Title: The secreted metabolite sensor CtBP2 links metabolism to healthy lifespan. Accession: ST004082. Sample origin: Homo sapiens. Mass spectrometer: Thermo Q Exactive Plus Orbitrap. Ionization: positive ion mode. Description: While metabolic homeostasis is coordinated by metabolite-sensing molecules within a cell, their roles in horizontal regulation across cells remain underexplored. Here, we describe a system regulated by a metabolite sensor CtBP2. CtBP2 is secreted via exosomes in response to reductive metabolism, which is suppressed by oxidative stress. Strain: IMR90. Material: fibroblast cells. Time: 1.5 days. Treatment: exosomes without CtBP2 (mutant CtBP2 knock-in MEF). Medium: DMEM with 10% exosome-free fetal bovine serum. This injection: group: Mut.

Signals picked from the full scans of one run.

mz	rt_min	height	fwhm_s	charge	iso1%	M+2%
649.055	6.70	5.5e4	4	-	-	-
565.673	6.70	5.3e4	4	1	9	36
648.768	6.70	5.0e4	4	-	-	-
567.798	6.70	4.2e4	4	2	36	-
757.228	6.70	4.2e4	4	-	-	-
568.174	6.70	3.6e4	4	-	-	-
648.625	6.70	2.6e4	5	1	27	-
756.560	6.70	2.5e4	4	1	64	-
505.044	6.70	1.9e4	4	-	-	-
649.341	6.70	1.7e4	5	-	-	-
649.484	6.70	1.6e4	3	-	-	-
648.912	6.71	8.0e4	3	-	-	-
567.923	6.71	6.8e4	4	-	-	-
568.049	6.71	4.8e4	4	-	-	-
649.198	6.71	4.4e4	4	-	-	-
106.050	6.71	1.5e4	4	-	-	-
161.092	6.71	2.6e4	3	-	-	-
122.081	6.71	1.7e4	2	-	-	-
227.605	6.72	1.4e5	3	2	17	-
659.985	6.72	1.2e5	3	1	10	-
137.029	6.72	4.0e4	2	-	-	-
156.077	6.72	3.9e4	4	-	-	-
175.119	6.72	3.1e4	2	-	-	-
147.113	6.72	3.1e4	4	-	-	-
490.213	6.72	2.3e4	3	2	37	-
236.642	6.72	2.1e4	4	2	30	-
104.107	6.72	2.0e4	2	-	-	-
327.144	6.72	1.8e4	3	3	36	-
454.203	6.72	1.6e4	3	-	-	-
241.128	6.72	1.5e4	3	-	-	-
119.019	6.72	1.3e4	3	-	-	-
476.275	6.72	1.3e4	3	2	43	-
104.963	6.72	1.2e4	6	-	-	-
168.979	6.73	6.8e4	4	-	-	-
181.987	6.73	5.1e4	19	-	-	-
164.984	6.73	4.5e4	5	-	-	-
136.953	6.73	2.2e4	4	-	-	-
180.979	6.73	2.0e4	7	-	-	-
248.113	6.73	1.7e4	3	-	-	-
122.974	6.73	1.6e4	4	-	-	-
196.974	6.73	1.6e4	2	-	-	-
162.969	6.73	1.5e4	8	-	-	-
148.973	6.73	1.4e4	8	-	-	-
170.979	6.73	1.3e4	9	-	-	-
191.972	6.73	1.3e4	11	-	-	-
182.995	6.73	1.3e4	4	-	-	-
195.975	6.73	1.3e4	6	-	-	-
90.948	6.73	1.2e4	8	-	-	-
170.081	6.74	1.4e5	2	-	-	-
524.957	6.74	1.4e4	4	3	75	-
244.645	6.74	1.2e4	2	-	-	-
578.051	6.75	1.7e4	4	-	-	-
464.234	6.75	1.3e4	3	-	-	-
770.565	6.76	1.2e5	4	3	113	-
771.066	6.76	1.0e5	4	-	-	-
660.773	6.76	8.3e4	4	-	-	-
578.302	6.76	6.2e4	4	-	-	-
661.059	6.76	5.0e4	4	-	-	-
578.552	6.76	4.0e4	4	-	-	-
660.486	6.76	3.1e4	4	1	42	-
661.346	6.76	2.2e4	3	-	-	-
578.803	6.76	1.5e4	3	-	-	-
232.621	6.76	1.3e4	3	-	-	-
660.916	6.77	8.6e4	4	-	-	-
660.629	6.77	7.0e4	4	1	10	-
770.398	6.77	5.6e4	4	1	50	-
578.427	6.77	5.1e4	3	-	-	-
578.176	6.77	5.1e4	4	2	45	-
661.202	6.77	3.4e4	4	-	-	-
663.057	6.77	3.4e4	4	-	-	-
167.013	6.77	3.0e4	22	-	-	-
662.914	6.77	2.9e4	3	-	-	-
663.344	6.77	2.8e4	4	-	-	-
662.771	6.77	1.9e4	4	-	-	-
663.487	6.77	1.5e4	3	-	-	-
514.269	6.77	1.5e4	6	-	-	-
152.070	6.77	1.5e4	2	-	-	-
154.086	6.77	7.2e4	3	1	9	-
773.398	6.77	7.2e4	4	1	4	-
133.061	6.77	5.8e4	3	-	-	-
773.231	6.77	5.3e4	3	3	116	-
773.732	6.77	4.9e4	4	-	-	-
663.201	6.77	3.1e4	3	-	-	-
773.064	6.77	2.8e4	3	1	43	-
580.426	6.77	2.3e4	4	-	-	-
580.176	6.77	2.2e4	4	2	43	-
287.160	6.77	2.1e4	3	-	-	-
580.552	6.78	2.1e4	4	-	-	-
146.078	6.78	2.0e4	3	-	-	-
580.301	6.78	2.0e4	5	2	37	-
290.145	6.79	8.9e4	3	1	10	-
271.103	6.79	8.6e4	3	1	11	-
136.055	6.79	3.1e4	3	-	-	-
122.574	6.79	2.5e4	3	-	-	-
238.147	6.79	2.2e4	3	2	25	-
596.061	6.80	2.8e4	5	-	-	-
247.140	6.80	2.1e4	3	-	-	-
273.119	6.80	1.2e4	3	-	-	-
160.133	6.81	2.5e4	3	-	-	-
794.077	6.81	2.4e4	4	-	-	-
145.049	6.81	1.9e4	2	-	-	-
163.582	6.81	1.7e4	3	1	20	-
183.597	6.81	1.4e4	3	-	-	-
128.070	6.81	1.4e4	3	-	-	-
659.984	6.82	1.3e5	3	1	11	7
220.597	6.82	1.1e5	3	2	17	-
681.068	6.82	6.8e4	3	-	-	-
794.244	6.82	6.4e4	4	3	113	-
681.211	6.82	5.6e4	3	-	-	-
91.039	6.82	4.6e4	4	-	-	-
440.187	6.82	4.5e4	3	1	22	-
137.029	6.82	3.9e4	2	-	-	-
595.935	6.82	2.8e4	4	2	50	-
84.960	6.82	2.8e4	30	-	-	-
164.086	6.82	2.7e4	3	2	13	-
596.311	6.82	2.6e4	4	-	-	-
85.028	6.82	2.5e4	3	-	-	-
119.019	6.82	2.1e4	2	-	-	-
649.313	6.82	2.1e4	3	1	35	-
156.042	6.82	1.9e4	2	-	-	-
681.639	6.82	1.6e4	6	-	-	-
97.028	6.82	1.3e4	3	-	-	-
282.580	6.82	1.3e4	3	-	-	-
229.621	6.82	1.2e4	2	-	-	-
127.039	6.82	1.2e4	3	-	-	-
594.559	6.82	1.2e4	5	-	-	-
144.138	6.83	1.4e5	3	1	8	-
794.411	6.83	7.1e4	4	2	60	-
790.241	6.83	7.1e4	4	-	-	-
677.636	6.83	5.7e4	4	-	-	-
794.744	6.83	5.1e4	4	-	-	-
593.059	6.83	4.3e4	3	-	-	-
681.354	6.83	4.2e4	4	-	-	-
791.908	6.83	4.1e4	4	3	97	-
677.350	6.83	4.1e4	4	-	-	-
680.924	6.83	3.8e4	5	1	28	-
596.186	6.83	3.2e4	4	-	-	-
593.184	6.83	2.9e4	3	1	48	-
592.808	6.83	2.9e4	4	2	64	-
677.924	6.83	2.8e4	3	-	-	-
681.496	6.83	2.6e4	5	-	-	-
146.154	6.83	2.6e4	2	-	-	-
795.078	6.83	2.2e4	5	-	-	-
679.636	6.83	1.9e4	4	-	-	-
594.309	6.83	1.7e4	4	2	93	-
598.060	6.83	1.7e4	4	-	-	-
246.624	6.83	1.6e4	3	-	-	-
683.782	6.83	1.4e4	3	-	-	-
796.743	6.83	1.3e4	4	1	74	-
592.683	6.83	1.3e4	5	-	-	-
678.066	6.83	1.2e4	5	-	-	-
677.493	6.84	6.9e4	3	-	-	-
790.074	6.84	6.5e4	3	3	97	-
677.780	6.84	4.8e4	3	1	35	53
790.575	6.84	4.5e4	4	-	-	-
679.209	6.84	4.2e4	3	1	25	-
592.934	6.84	4.0e4	4	-	-	-
797.077	6.84	3.3e4	4	-	-	-
679.066	6.84	3.2e4	3	1	54	-
679.352	6.84	3.0e4	4	1	16	-
789.907	6.84	2.6e4	4	1	55	-
678.922	6.84	2.5e4	3	-	-	-
677.207	6.84	2.4e4	4	1	22	-
683.210	6.84	2.3e4	4	-	-	-
797.411	6.84	2.3e4	4	-	-	-
683.353	6.84	2.2e4	4	-	-	-
683.496	6.84	2.2e4	5	-	-	-
280.175	6.84	2.0e4	6	-	-	-
683.640	6.84	1.7e4	3	-	-	-
593.435	6.84	1.2e4	3	-	-	-
792.075	6.84	4.6e4	4	3	91	-
796.910	6.84	3.5e4	4	3	101	-
679.921	6.84	2.6e4	4	-	-	-
130.159	6.84	2.5e4	3	-	-	-
598.186	6.84	2.2e4	3	-	-	-
527.275	6.84	2.0e4	2	-	-	-
679.494	6.84	1.9e4	5	-	-	-
791.741	6.84	1.6e4	4	-	-	-
141.091	6.84	1.4e4	15	-	-	-
594.434	6.84	1.4e4	6	1	40	102
594.684	6.84	1.3e4	7	2	119	-
129.066	6.85	1.4e5	2	-	-	-
193.068	6.85	8.8e4	2	1	6	-
158.117	6.85	4.1e4	3	1	8	-
594.933	6.85	1.6e4	5	-	-	-
595.058	6.85	1.3e4	6	-	-	-
544.234	6.86	1.2e5	3	1	23	5
280.201	6.86	5.6e4	3	2	30	-
382.181	6.86	4.6e4	3	1	18	-
145.049	6.86	2.0e4	4	-	-	-
146.081	6.86	1.6e4	4	-	-	-
259.201	6.88	4.8e4	3	1	14	-
137.029	6.88	4.3e4	2	-	-	-
147.113	6.88	3.5e4	2	-	-	-
83.060	6.88	2.4e4	3	-	-	-
104.107	6.88	2.1e4	2	-	-	-
119.019	6.88	1.8e4	2	-	-	-
193.566	6.88	1.7e4	3	2	32	-
237.103	6.88	1.7e4	3	-	-	-
274.650	6.88	1.7e4	3	-	-	-
151.045	6.88	1.5e4	2	-	-	-
123.014	6.88	1.2e4	2	-	-	-
750.086	6.89	5.9e4	3	1	17	-
194.066	6.89	4.8e4	3	2	16	-
150.055	6.89	1.6e4	3	-	-	-
246.145	6.89	1.6e4	3	-	-	-
101.060	6.89	1.3e4	31	-	-	-
194.117	6.90	2.1e4	68	1	13	-
282.100	6.90	1.3e4	3	-	-	-
99.044	6.90	1.2e4	23	-	-	-
69.113	6.90	3.6e4	2	-	-	-
172.169	6.93	4.4e4	2	-	-	-
162.076	6.93	2.1e4	2	-	-	-
706.798	6.94	2.4e4	5	-	-	-
90.055	6.95	6.1e4	3	-	-	-
128.717	6.95	3.6e4	3	-	-	-
135.569	6.95	3.4e4	2	-	-	-
114.066	6.95	2.1e4	3	-	-	-
77.023	6.95	2.0e4	29	-	-	-
154.059	6.95	1.4e4	4	-	-	-
170.032	6.95	1.3e4	4	-	-	-
706.224	6.96	1.5e5	4	-	-	-
706.368	6.96	1.4e5	3	-	-	-
705.939	6.96	1.3e5	4	1	6	-
710.363	6.96	1.1e5	4	-	-	-
708.367	6.96	7.7e4	4	-	-	-
708.510	6.96	7.5e4	3	-	-	-
617.948	6.96	6.4e4	4	-	-	-
394.215	6.96	6.4e4	3	-	-	-
708.653	6.96	6.2e4	4	-	-	-
617.822	6.96	6.1e4	4	2	52	-
823.260	6.96	6.0e4	4	1	79	14
525.285	6.96	5.7e4	2	-	-	-
706.655	6.96	3.5e4	4	-	-	-
619.822	6.96	3.4e4	3	2	90	-
705.795	6.96	3.3e4	5	-	-	-
620.072	6.96	3.3e4	4	-	-	-
708.079	6.96	2.9e4	3	1	46	-
820.586	6.96	2.3e4	3	1	50	-
264.143	6.96	2.2e4	3	-	-	-
549.510	6.96	1.9e4	3	-	-	-
549.287	6.96	1.8e4	4	3	85	-
794.578	6.96	1.7e4	4	-	-	-
551.287	6.96	1.5e4	3	-	-	-
72.055	6.96	1.3e4	3	-	-	-
823.427	6.96	1.2e5	3	3	161	-
621.443	6.96	1.1e5	4	-	-	-
621.318	6.96	1.1e5	4	2	39	-
184.169	6.96	1.0e5	3	1	18	-
249.155	6.96	9.9e4	4	1	11	-
826.260	6.96	9.1e4	3	-	-	-
621.569	6.96	8.5e4	3	-	-	-
710.506	6.96	8.3e4	3	-	-	-
618.073	6.96	7.9e4	3	-	-	-
712.218	6.96	7.7e4	5	-	-	-
709.647	6.96	7.7e4	4	1	36	-
826.093	6.96	6.9e4	3	3	90	-
706.511	6.96	6.8e4	4	-	-	-
826.594	6.96	6.2e4	3	-	-	-
618.198	6.96	5.8e4	4	-	-	-
708.223	6.96	5.3e4	3	-	-	-
620.198	6.96	4.2e4	3	-	-	-
300.198	6.96	4.1e4	5	2	39	-
619.947	6.96	3.9e4	3	2	39	-
552.395	6.96	3.8e4	3	-	-	-
712.649	6.96	3.1e4	5	-	-	-
708.796	6.96	3.0e4	4	-	-	-
712.791	6.96	3.0e4	5	-	-	-
825.925	6.96	2.8e4	3	1	82	-
617.697	6.96	2.8e4	4	1	27	51
552.617	6.96	2.8e4	3	-	-	-
623.568	6.96	2.7e4	5	-	-	-
549.399	6.96	2.1e4	4	-	-	-
621.945	6.96	2.0e4	3	-	-	-
708.939	6.96	1.7e4	3	-	-	-
551.176	6.96	1.7e4	3	-	-	-
618.449	6.96	1.5e4	4	-	-	-
822.916	6.96	1.4e4	3	-	-	-
830.754	6.97	1.3e5	5	1	10	-
827.754	6.97	1.2e5	4	1	73	-
830.587	6.97	1.0e5	4	3	109	-
831.088	6.97	9.3e4	4	-	-	-
621.193	6.97	9.0e4	4	2	54	-
712.362	6.97	8.8e4	5	-	-	-
712.505	6.97	7.0e4	5	-	-	-
623.443	6.97	5.6e4	4	-	-	-
621.067	6.97	4.5e4	3	1	32	39
623.318	6.97	3.7e4	4	2	39	-
831.422	6.97	3.6e4	5	-	-	-
293.190	6.97	2.2e4	4	2	34	-
552.172	6.97	1.6e4	3	3	136	-
552.284	6.97	1.5e4	4	-	-	-
816.087	6.97	1.3e4	6	-	-	-
712.075	6.98	5.5e4	4	-	-	-
623.192	6.98	3.1e4	4	2	92	-
830.419	6.99	3.6e4	5	-	-	-
571.239	6.99	1.4e4	3	2	66	-
381.162	7.00	4.9e4	3	3	38	-
711.932	7.00	2.7e4	4	1	43	-
558.250	7.00	1.6e4	3	-	-	-
136.953	7.00	1.4e4	7	-	-	-
376.490	7.00	1.3e4	3	3	58	-
659.984	7.01	8.1e4	5	1	11	6
168.979	7.01	5.4e4	6	-	-	-
164.984	7.01	4.9e4	5	-	-	-
137.029	7.01	2.9e4	2	-	-	-
182.995	7.01	1.8e4	5	-	-	-
180.979	7.01	1.5e4	6	-	-	-
69.113	7.02	3.4e4	2	-	-	-
211.144	7.03	1.2e4	3	-	-	-
558.318	7.03	7.2e4	4	-	-	-
743.086	7.03	5.6e4	4	3	104	-
446.455	7.03	2.7e4	3	-	-	-
446.254	7.03	2.0e4	4	-	-	-
446.656	7.03	1.8e4	3	-	-	-
400.169	7.04	1.6e4	3	-	-	-
292.636	7.04	1.3e4	3	2	30	-
160.084	7.05	6.1e4	3	2	13	-
287.626	7.06	5.7e4	3	2	24	-
69.113	7.06	3.8e4	3	-	-	-
301.131	7.06	1.9e4	3	2	24	-
111.011	7.06	1.4e4	29	-	-	-
296.124	7.08	3.0e4	2	-	-	-
288.119	7.08	1.8e4	2	-	-	-
293.644	7.09	5.5e4	2	2	31	-
92.014	7.09	4.2e4	3	-	-	-
112.037	7.09	3.0e4	5	-	-	-
304.175	7.09	2.0e4	5	-	-	-
224.149	7.09	1.7e4	6	-	-	-
321.147	7.09	1.5e4	5	-	-	-
91.052	7.10	1.3e5	4	-	-	-
88.157	7.10	4.9e4	3	-	-	-
322.069	7.10	4.1e4	3	-	-	-
624.033	7.10	2.2e4	10	-	-	-
276.144	7.10	1.6e4	5	-	-	-
250.128	7.10	1.6e4	5	-	-	-
246.133	7.10	1.5e4	5	-	-	-
492.280	7.10	1.5e4	4	-	-	-
163.976	7.10	1.2e4	5	-	-	-
622.046	7.11	3.0e4	5	-	-	-
132.958	7.12	3.3e4	4	-	-	-
128.011	7.12	3.3e4	4	-	-	-
92.015	7.12	2.1e4	3	-	-	-
147.113	7.12	1.9e4	4	-	-	-
201.084	7.12	1.7e4	5	-	-	-
294.190	7.13	3.5e4	5	-	-	-
278.159	7.13	3.0e4	5	1	14	-
290.159	7.13	2.7e4	5	1	15	-
264.144	7.13	2.7e4	5	-	-	-
248.149	7.13	1.8e4	6	-	-	-
175.119	7.13	1.7e4	3	-	-	-
88.158	7.13	1.5e4	2	-	-	-
480.331	7.13	1.4e4	5	1	24	-
260.149	7.13	1.3e4	5	-	-	-
371.112	7.13	1.2e4	3	-	-	-
667.086	7.14	2.1e4	5	-	-	-
294.634	7.14	1.2e4	3	-	-	-
69.113	7.16	4.1e4	2	-	-	-
206.175	7.16	3.2e4	4	1	11	-
184.169	7.16	1.2e4	4	-	-	-
308.139	7.18	3.8e4	4	-	-	-
649.340	7.18	1.3e4	4	1	25	-
224.128	7.19	2.1e4	8	-	-	-
325.173	7.20	1.4e5	4	2	29	-
174.087	7.20	2.1e4	3	-	-	-
220.146	7.20	1.8e4	3	1	15	29
300.652	7.21	9.6e4	4	2	31	-
164.566	7.21	1.5e4	3	2	17	-
141.091	7.21	1.2e4	12	-	-	-
659.984	7.22	5.3e4	6	1	16	7
69.113	7.22	4.2e4	5	-	-	-
322.155	7.22	4.2e4	3	2	29	-
113.060	7.22	1.2e4	38	-	-	-
189.123	7.22	1.2e4	3	-	-	-
320.167	7.24	8.5e4	3	2	32	-
316.136	7.24	4.2e4	5	2	26	-
328.164	7.25	2.4e4	4	2	35	-
102.091	7.25	2.2e4	2	-	-	-
161.092	7.26	6.1e4	3	-	-	-
301.186	7.26	3.0e4	3	2	29	-
195.846	7.26	2.2e4	3	-	-	-
208.826	7.26	2.2e4	2	-	-	-
62.060	7.26	1.9e4	4	-	-	-
219.112	7.26	1.9e4	3	-	-	-
319.258	7.27	8.4e4	4	1	16	-
102.091	7.27	4.0e4	4	1	5	-
132.958	7.27	3.4e4	3	-	-	-
439.329	7.27	3.1e4	4	-	-	-
191.048	7.27	1.9e4	3	-	-	-
202.488	7.27	1.4e4	3	-	-	-
85.064	7.28	3.1e4	3	-	-	-
205.118	7.28	2.9e4	3	-	-	-
111.011	7.28	1.7e4	42	-	-	-
201.112	7.28	1.5e4	44	-	-	-
180.086	7.28	1.5e4	3	-	-	-
203.177	7.28	8.9e4	4	1	12	-
208.824	7.28	2.3e4	3	-	-	-
195.848	7.28	2.3e4	3	-	-	-
74.060	7.28	2.0e4	53	-	-	-
61.028	7.29	7.6e4	3	-	-	-
